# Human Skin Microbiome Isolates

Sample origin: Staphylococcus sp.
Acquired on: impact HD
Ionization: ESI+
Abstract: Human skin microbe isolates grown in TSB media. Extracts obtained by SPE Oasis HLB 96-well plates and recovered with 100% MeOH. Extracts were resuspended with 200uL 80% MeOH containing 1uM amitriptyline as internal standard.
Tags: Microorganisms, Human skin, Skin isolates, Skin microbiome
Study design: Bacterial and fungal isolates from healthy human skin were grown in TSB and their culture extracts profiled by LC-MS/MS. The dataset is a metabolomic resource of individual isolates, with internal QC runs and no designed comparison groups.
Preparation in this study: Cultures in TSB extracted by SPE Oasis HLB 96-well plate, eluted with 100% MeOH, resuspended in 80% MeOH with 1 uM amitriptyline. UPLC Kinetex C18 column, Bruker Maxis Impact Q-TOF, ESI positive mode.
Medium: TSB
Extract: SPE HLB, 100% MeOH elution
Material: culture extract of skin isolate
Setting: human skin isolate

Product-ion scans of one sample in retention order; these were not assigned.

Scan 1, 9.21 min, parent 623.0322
strong (>30%): 477.9856 540.0034 558.0133 623.0312
medium (5-30%): 289.9293 291.9248 311.9337 331.9417 333.9375 351.9491 393.9641 395.9601 413.9713 415.9653 455.9846 457.9808 475.9890 541.0090

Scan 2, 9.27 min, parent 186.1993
strong (>30%): 186.1993
medium (5-30%): 74.0581
weak (<5%): 72.0434 184.0742

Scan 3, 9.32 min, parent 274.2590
strong (>30%): 274.2582
medium (5-30%): 88.0407 102.0565 106.0543 254.2305 256.2509
weak (<5%): 100.0402 148.0571 230.2320

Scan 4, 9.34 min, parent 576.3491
strong (>30%): 110.0393 178.1102 183.1264 211.1238 223.1373 251.1337 326.1954
medium (5-30%): 116.0387 138.0376 184.1299 212.1287 224.1423 229.1353 252.1357 327.2027 433.2874 461.2807 576.3493

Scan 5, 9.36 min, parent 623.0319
strong (>30%): 477.9852 540.0040 558.0148 623.0314
medium (5-30%): 269.9240 289.9298 329.9469 331.9440 351.9501 353.9464 393.9646 413.9701 415.9660 455.9821 457.9799 475.9896 541.0075
weak (<5%): 125.9621

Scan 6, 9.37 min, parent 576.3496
strong (>30%): 110.0404 183.1259 211.1243 223.1365 251.1332 326.1952
medium (5-30%): 86.0598 116.0399 138.0378 178.1111 184.1278 206.1089 212.1282 224.1402 229.1361 252.1336 461.2812 576.3480

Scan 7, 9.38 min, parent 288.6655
strong (>30%): 110.0393 178.1103 223.1355 251.1343
medium (5-30%): 70.0263 86.0604 111.0416 116.0400 168.9554 179.1122 206.1098 224.1401
weak (<5%): 124.0589 138.0419 155.0711 208.9744 252.1342 286.2995

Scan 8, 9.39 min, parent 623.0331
strong (>30%): 477.9848 540.0037 558.0157 623.0315
medium (5-30%): 289.9305 329.9480 331.9422 351.9484 393.9627 413.9704 415.9657 455.9824 457.9780 475.9888 541.0068
weak (<5%): 269.9228 291.9273 373.9580

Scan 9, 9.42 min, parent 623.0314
strong (>30%): 477.9847 540.0033 558.0139 623.0319
medium (5-30%): 289.9291 331.9414 351.9509 353.9479 393.9632 413.9695 415.9666 455.9820 457.9804 475.9883 541.0047
weak (<5%): 269.9201 291.9251 373.9573

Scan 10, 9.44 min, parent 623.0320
strong (>30%): 477.9846 540.0042 558.0140 623.0323
medium (5-30%): 269.9229 287.9332 289.9310 290.9146 329.9467 331.9432 351.9495 393.9628 413.9690 415.9658 455.9822 457.9770 475.9892 541.0074

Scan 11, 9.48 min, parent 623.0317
strong (>30%): 477.9854 540.0036 558.0142 623.0314
medium (5-30%): 289.9279 331.9431 351.9509 393.9634 413.9709 415.9655 455.9822 457.9803 475.9903 541.0072
weak (<5%): 329.9473 353.9462 373.9525 395.9570

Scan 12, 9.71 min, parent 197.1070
strong (>30%): 98.0263 124.0817 132.9292 150.9425 154.0481 169.1089 197.1069
medium (5-30%): 70.0269 70.9191 72.0426 90.9115 100.0423 124.9894 141.1120 142.9267 153.0408 155.0503 155.9481

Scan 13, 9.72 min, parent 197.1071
strong (>30%): 70.0264 72.8988 98.0263 124.0824 132.9286 150.9430 154.0471 197.1081
medium (5-30%): 70.9181 72.0425 100.0419 124.9894 141.1094 142.9256 153.0391 155.9472 169.1096 173.9609

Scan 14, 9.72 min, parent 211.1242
strong (>30%): 70.0264 98.0264 138.1000 154.0479 211.1246
medium (5-30%): 72.0056 86.0610 111.9956 114.0597 116.9816 122.9938 134.9951 146.9442 148.9854 153.0392 155.1277 164.9578 183.1261

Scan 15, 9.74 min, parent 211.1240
strong (>30%): 70.0267 98.0267 114.0602 138.0996 154.0472 183.1255 211.1232
medium (5-30%): 86.0618 92.9850 111.9952 116.9824 122.9943 134.9937 140.1158 153.0408 155.0542 155.1293 164.9602

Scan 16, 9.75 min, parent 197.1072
strong (>30%): 98.0264 124.0826 132.9297 150.9420 154.0478 197.1070
medium (5-30%): 70.0266 72.0430 72.8981 98.9418 100.0423 124.9890 141.1107 142.9271 153.0395 155.0516 155.9494 169.1096

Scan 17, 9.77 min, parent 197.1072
strong (>30%): 98.0264 124.0823 132.9304 150.9429 154.0473 197.1073
medium (5-30%): 70.0253 72.0419 72.8988 92.9847 100.0418 114.9178 124.9886 141.1105 142.9264 153.0394 155.0535 169.1090

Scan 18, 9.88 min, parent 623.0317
strong (>30%): 477.9850 540.0037 558.0149 623.0322
medium (5-30%): 269.9228 289.9298 331.9423 351.9504 353.9459 373.9569 393.9630 413.9695 415.9657 455.9828 457.9769 475.9897 541.0066
weak (<5%): 395.9581

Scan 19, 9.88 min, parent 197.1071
strong (>30%): 70.0263 98.0257 124.0823 132.9289 154.0473 169.1083 197.1068
medium (5-30%): 72.0417 72.8992 100.0427 124.9890 137.0409 141.1112 142.9266 150.9434 153.0421 155.0522 155.9476

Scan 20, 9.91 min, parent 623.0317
strong (>30%): 477.9843 540.0036 558.0147 623.0319
medium (5-30%): 269.9219 289.9296 331.9428 351.9507 353.9450 393.9631 395.9599 413.9700 415.9659 455.9826 457.9788 475.9891 541.0078
weak (<5%): 290.9138

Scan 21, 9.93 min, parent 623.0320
strong (>30%): 477.9845 540.0037 558.0151 623.0319
medium (5-30%): 289.9281 331.9428 351.9496 353.9456 393.9624 413.9705 415.9658 455.9818 457.9799 475.9886 541.0058
weak (<5%): 269.9225 291.9259 373.9546

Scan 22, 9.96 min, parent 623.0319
strong (>30%): 477.9847 540.0038 558.0142 623.0314
medium (5-30%): 269.9222 289.9291 331.9429 351.9502 393.9629 413.9695 415.9650 455.9820 457.9769 475.9889 541.0065
weak (<5%): 353.9459 373.9548 395.9593

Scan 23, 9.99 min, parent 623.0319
strong (>30%): 477.9847 540.0036 558.0140 623.0314
medium (5-30%): 289.9300 331.9426 351.9504 353.9454 393.9627 413.9695 415.9646 455.9821 457.9774 475.9893 541.0062
weak (<5%): 269.9219 329.9468 373.9563
